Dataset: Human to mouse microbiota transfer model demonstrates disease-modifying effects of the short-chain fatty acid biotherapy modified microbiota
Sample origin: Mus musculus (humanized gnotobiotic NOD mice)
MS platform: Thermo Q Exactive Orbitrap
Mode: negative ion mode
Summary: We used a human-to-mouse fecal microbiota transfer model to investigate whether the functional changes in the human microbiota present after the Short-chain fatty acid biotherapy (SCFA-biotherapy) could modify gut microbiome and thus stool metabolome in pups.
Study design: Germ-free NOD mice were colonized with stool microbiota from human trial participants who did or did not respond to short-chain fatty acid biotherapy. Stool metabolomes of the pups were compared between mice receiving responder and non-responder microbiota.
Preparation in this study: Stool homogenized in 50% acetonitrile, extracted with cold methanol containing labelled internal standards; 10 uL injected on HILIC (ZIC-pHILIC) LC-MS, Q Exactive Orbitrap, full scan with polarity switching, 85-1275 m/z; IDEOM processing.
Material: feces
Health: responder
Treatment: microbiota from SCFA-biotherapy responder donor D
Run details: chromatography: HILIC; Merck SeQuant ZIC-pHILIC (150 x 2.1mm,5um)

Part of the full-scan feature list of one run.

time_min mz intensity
8.24 109.029 5.0e5
8.24 253.119 3.9e5
8.24 135.012 3.7e5
8.26 214.072 3.0e6
8.26 205.017 5.4e5
8.26 368.134 4.2e5
8.26 321.145 3.9e5
8.26 382.114 3.7e5
8.27 211.028 1.1e6
8.27 218.013 9.8e5
8.27 278.115 8.5e5
8.27 247.060 7.1e5
8.29 176.075 2.7e6
8.29 131.082 1.6e6
8.29 403.149 4.8e5
8.30 145.014 2.5e6
8.30 167.035 2.1e6
8.30 333.134 1.7e6
8.30 258.961 7.9e5
8.30 260.959 7.8e5
8.30 258.044 7.0e5
8.30 276.110 5.9e5
8.30 399.082 5.8e5
8.30 134.047 5.5e5
8.30 329.103 4.4e5
8.30 140.035 4.1e5
8.30 161.009 3.8e5
8.32 231.098 7.7e5
8.32 359.096 5.4e5
8.32 288.082 4.4e5
8.32 282.062 3.8e5
8.33 162.049 2.4e6
8.33 126.067 8.2e5
8.33 350.183 6.2e5
8.33 152.035 6.2e5
8.33 131.071 5.5e5
8.33 331.082 4.5e5
8.33 177.077 4.2e5
8.33 373.113 3.7e5
8.35 163.007 1.1e6
8.35 379.177 6.6e5
8.35 271.094 5.0e5
8.35 480.217 4.9e5
8.35 309.109 4.5e5
8.35 215.103 4.1e5
8.35 149.047 4.1e5
8.36 327.071 4.1e5
8.38 181.098 5.8e5
8.38 226.018 3.5e5
8.39 141.019 2.7e6
8.39 222.125 7.8e5
8.39 332.098 5.8e5
8.39 372.213 4.8e5
8.41 289.064 1.8e6
8.41 175.061 1.2e6
8.41 341.087 1.1e6
8.41 371.062 7.2e5
8.41 271.130 4.5e5
8.42 348.120 1.5e6
8.42 103.040 1.1e6
8.42 155.071 8.7e5
8.42 186.041 5.5e5
8.42 99.009 4.3e5
8.44 260.086 5.4e5
8.44 127.003 5.2e5
8.44 201.088 4.6e5
8.44 440.149 3.9e5
8.45 314.137 1.7e6
8.45 461.108 9.6e5
8.45 340.102 7.9e5
8.45 359.115 7.6e5
8.45 313.092 3.9e5
8.45 367.102 3.6e5
8.47 216.051 2.2e6
8.47 295.130 2.0e6
8.47 323.098 9.5e5
8.47 399.101 8.7e5
8.47 289.566 6.9e5
8.47 165.044 4.6e5
8.47 344.182 4.2e5
8.47 215.093 3.8e5
8.48 154.062 1.6e6
8.48 249.088 1.6e6
8.48 315.168 1.3e6
8.48 224.067 7.0e5
8.48 169.014 6.9e5
8.48 300.107 6.6e5
8.48 150.056 5.7e5
8.48 220.028 4.4e5
8.48 191.083 4.2e5
8.48 309.145 3.5e5
8.50 579.135 1.3e6
8.50 255.072 9.8e5
8.50 276.098 7.2e5
8.50 233.012 5.4e5
8.50 270.070 5.2e5
8.50 350.125 4.3e5
8.50 251.103 4.1e5
8.51 258.145 2.6e6
8.51 343.130 3.6e5
